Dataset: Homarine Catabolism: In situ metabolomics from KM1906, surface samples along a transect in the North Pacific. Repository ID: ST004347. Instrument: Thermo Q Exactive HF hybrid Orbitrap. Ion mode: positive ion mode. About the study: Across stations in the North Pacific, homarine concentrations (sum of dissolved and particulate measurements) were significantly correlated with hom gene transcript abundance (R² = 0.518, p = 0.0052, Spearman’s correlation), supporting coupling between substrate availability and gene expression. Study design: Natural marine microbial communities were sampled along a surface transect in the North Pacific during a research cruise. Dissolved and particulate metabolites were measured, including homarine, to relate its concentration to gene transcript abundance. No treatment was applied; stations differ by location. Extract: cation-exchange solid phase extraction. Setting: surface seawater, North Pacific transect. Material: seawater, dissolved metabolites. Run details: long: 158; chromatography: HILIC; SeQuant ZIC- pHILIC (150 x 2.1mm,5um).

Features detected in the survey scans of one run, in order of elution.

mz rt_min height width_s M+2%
473.056 11.69 2.0e4 15 -
87.045 11.69 1.8e4 9 -
91.059 11.70 2.3e4 14 -
238.986 11.72 1.7e4 52 -
356.280 11.72 1.6e4 8 -
261.121 11.74 3.5e4 153 -
309.108 11.74 1.8e4 7 -
153.077 11.74 1.8e4 49 -
60.058 11.75 4.2e4 5 -
89.060 11.75 1.8e4 23 -
230.065 11.75 1.6e4 32 -
357.099 11.78 2.2e4 25 -
128.144 11.78 1.6e4 16 -
294.973 11.80 4.5e4 73 -
162.076 11.80 1.8e4 21 -
302.882 11.80 1.6e4 11 -
240.919 11.81 7.0e4 44 -
216.097 11.83 3.7e4 15 -
358.877 11.83 1.9e4 40 -
381.298 11.83 1.8e4 38 -
91.051 11.83 1.7e4 16 -
315.950 11.86 1.6e4 7 -
201.033 11.88 2.5e4 18 -
191.074 11.88 1.9e4 14 -
150.014 11.89 3.5e4 13 -
195.006 11.89 1.8e4 15 -
196.040 11.91 2.4e4 16 -
178.123 11.91 1.7e4 22 -
106.050 11.92 7.0e4 20 -
120.004 11.92 4.4e4 15 -
259.943 11.92 2.0e4 16 -
552.872 11.92 1.7e4 24 -
128.107 11.92 1.6e4 25 -
140.021 11.94 3.4e4 174 -
367.122 11.94 2.3e4 17 -
180.062 11.94 1.9e4 15 -
174.113 11.94 1.8e4 16 -
177.994 11.94 1.7e4 14 -
260.977 11.96 1.8e4 9 -
106.053 11.96 1.6e4 18 -
